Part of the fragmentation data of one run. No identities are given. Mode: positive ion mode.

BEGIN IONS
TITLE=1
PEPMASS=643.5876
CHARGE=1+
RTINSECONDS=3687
171.0140 999
391.3058 634
407.3003 175
155.0190 174
643.5872 164
153.0034 93
392.3074 58
389.2913 32
END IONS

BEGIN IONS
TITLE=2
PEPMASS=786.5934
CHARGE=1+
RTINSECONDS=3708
311.2944 999
184.0735 683
89.0603 132
133.0861 102
185.0769 64
312.2977 57
177.1121 28
END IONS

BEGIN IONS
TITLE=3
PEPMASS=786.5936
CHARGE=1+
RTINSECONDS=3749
311.2943 999
184.0734 350
89.0603 173
133.0860 142
177.1124 43
312.2974 42
185.0770 37
355.3207 22
END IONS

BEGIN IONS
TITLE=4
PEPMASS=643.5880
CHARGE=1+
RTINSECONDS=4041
171.0140 999
391.3058 639
407.3005 207
155.0190 196
153.0035 186
643.5873 171
389.2900 57
392.3073 27
137.0083 24
172.0132 23
END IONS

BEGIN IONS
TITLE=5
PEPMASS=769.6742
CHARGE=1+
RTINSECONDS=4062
769.6733 999
229.0014 859
247.0120 443
213.0064 282
435.2780 200
281.1055 186
214.9856 158
197.0116 153
267.0899 139
232.9962 121
END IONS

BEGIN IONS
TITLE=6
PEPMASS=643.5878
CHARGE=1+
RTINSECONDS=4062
171.0140 999
391.3057 704
407.3006 192
643.5873 191
153.0034 190
155.0190 176
392.3063 63
389.2903 38
END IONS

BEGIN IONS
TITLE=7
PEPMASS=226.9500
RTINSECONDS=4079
90.9772 999
185.1149 301
158.9642 135
186.1182 34
END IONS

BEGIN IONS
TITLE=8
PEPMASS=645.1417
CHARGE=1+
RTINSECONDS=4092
151.0389 999
345.0773 917
344.0811 155
346.0810 59
171.0139 50
152.0422 44
392.3076 21
END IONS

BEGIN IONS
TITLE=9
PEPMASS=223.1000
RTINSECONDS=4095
149.0233 999
200.9723 894
158.9722 735
177.0546 585
140.9616 555
159.9691 310
141.9586 278
155.9746 217
156.9825 208
174.9931 154
END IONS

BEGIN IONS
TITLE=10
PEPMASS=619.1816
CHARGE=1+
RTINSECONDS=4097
423.1073 999
179.0703 498
138.0914 438
438.3576 195
151.0754 182
126.0915 174
178.0625 170
288.0992 142
409.0914 105
391.0809 100
END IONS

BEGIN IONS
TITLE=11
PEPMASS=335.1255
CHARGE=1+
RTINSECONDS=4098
335.1253 999
59.0612 482
288.8794 482
270.8689 282
270.9066 104
149.0234 70
252.8962 67
230.8738 60
284.9207 35
289.8803 32
END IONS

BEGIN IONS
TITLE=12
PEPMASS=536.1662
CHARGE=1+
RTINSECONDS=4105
299.0616 999
259.0601 297
167.0555 280
415.0368 241
359.0286 147
277.0706 138
289.0704 128
281.0506 116
149.0448 109
344.9766 91
END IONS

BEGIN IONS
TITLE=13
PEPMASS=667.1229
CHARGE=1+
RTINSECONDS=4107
173.0210 999
367.0595 269
171.0140 106
359.0285 80
391.3058 47
366.0632 43
174.0246 36
151.0391 34
217.0280 28
191.0316 24
END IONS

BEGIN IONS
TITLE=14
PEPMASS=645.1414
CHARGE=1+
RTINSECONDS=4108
151.0390 999
345.0775 903
344.0812 149
346.0810 41
152.0423 36
327.0668 20
END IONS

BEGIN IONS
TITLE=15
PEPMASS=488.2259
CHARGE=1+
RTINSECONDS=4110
419.1773 999
401.1667 223
437.1880 152
442.1934 128
420.1809 63
365.1441 60
424.1810 41
383.1547 39
326.0295 24
424.1452 21
END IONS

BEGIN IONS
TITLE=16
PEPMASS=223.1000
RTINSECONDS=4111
149.0234 999
177.0547 553
200.9725 324
141.9587 257
159.9692 254
155.9748 90
156.9827 87
158.9724 76
113.9640 74
177.9565 62
END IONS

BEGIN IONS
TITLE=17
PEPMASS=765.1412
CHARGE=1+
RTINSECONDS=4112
551.0670 999
533.0564 243
419.0455 209
550.0703 197
569.0773 160
575.5033 90
437.0561 82
552.0710 60
418.0486 40
532.0597 39
END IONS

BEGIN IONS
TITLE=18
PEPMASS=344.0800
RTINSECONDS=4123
151.0390 999
297.0645 155
163.0754 132
302.1445 103
101.0238 68
280.8680 43
194.0497 39
279.9193 37
279.0539 36
105.0339 34
END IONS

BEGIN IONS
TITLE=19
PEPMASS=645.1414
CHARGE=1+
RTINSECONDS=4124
151.0389 999
345.0774 887
344.0811 130
346.0809 53
152.0423 38
END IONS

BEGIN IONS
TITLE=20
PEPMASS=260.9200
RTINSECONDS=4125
237.9083 999
219.0541 400
255.9190 164
191.0591 148
219.8978 129
197.0123 87
149.0233 70
194.0111 60
237.0644 57
243.0652 47
END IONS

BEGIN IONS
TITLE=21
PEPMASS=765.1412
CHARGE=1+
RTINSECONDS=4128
551.0674 999
533.0568 236
419.0460 203
550.0712 178
569.0782 166
437.0564 98
552.0710 79
418.0493 38
532.0604 38
575.5037 30
END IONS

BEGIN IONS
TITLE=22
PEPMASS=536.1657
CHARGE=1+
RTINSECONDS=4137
299.0615 999
167.0554 255
415.0365 236
259.0599 123
359.0282 112
281.0509 106
239.0948 101
149.0448 95
344.9762 77
300.0616 67
END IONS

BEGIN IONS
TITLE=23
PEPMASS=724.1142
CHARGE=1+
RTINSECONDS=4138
551.0676 999
419.0459 396
533.0565 251
437.0563 176
569.0780 164
550.0728 122
418.0489 77
552.0710 61
436.0614 28
507.0794 24
END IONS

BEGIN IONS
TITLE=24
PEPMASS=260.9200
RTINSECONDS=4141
237.9082 999
219.0540 345
255.9188 307
191.0590 136
219.8977 98
197.0122 93
237.0645 80
149.0232 68
194.0110 62
215.0226 61
END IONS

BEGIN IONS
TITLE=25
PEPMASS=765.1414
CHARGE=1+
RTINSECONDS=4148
551.0671 999
533.0562 232
550.0701 199
419.0460 185
569.0783 158
437.0556 78
552.0703 55
532.0591 50
418.0491 37
574.0817 27
END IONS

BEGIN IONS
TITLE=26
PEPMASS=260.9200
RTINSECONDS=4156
237.9083 999
219.0541 359
255.9189 272
191.0591 131
149.0235 101
197.0124 92
237.0647 80
219.8978 76
194.0110 63
215.0227 62
END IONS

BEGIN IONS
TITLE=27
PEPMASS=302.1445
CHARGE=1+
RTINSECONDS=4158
237.9082 999
302.1444 236
255.9188 193
219.8977 120
151.0390 76
245.0787 49
224.8983 45
256.8806 43
261.1122 39
251.8852 36
END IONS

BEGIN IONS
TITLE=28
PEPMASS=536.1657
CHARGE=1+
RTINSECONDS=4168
299.0616 999
167.0554 265
415.0363 242
359.0284 123
281.0506 113
344.9766 96
149.0449 79
300.0619 78
239.0948 77
259.0602 75
END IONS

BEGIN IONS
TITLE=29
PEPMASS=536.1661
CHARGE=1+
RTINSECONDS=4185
299.0617 999
415.0367 237
167.0555 234
359.0284 143
281.0510 103
344.9763 100
149.0450 95
239.0950 88
223.0636 60
300.0619 53
END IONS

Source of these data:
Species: Aspergillus nidulans
MS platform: Q Exactive
Study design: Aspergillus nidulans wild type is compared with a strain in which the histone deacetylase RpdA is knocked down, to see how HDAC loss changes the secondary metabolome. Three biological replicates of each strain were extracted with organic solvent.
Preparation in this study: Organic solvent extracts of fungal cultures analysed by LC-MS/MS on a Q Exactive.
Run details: genotype: rpdA knockdown; strain: FGSC A4; extract: organic solvent extract
Data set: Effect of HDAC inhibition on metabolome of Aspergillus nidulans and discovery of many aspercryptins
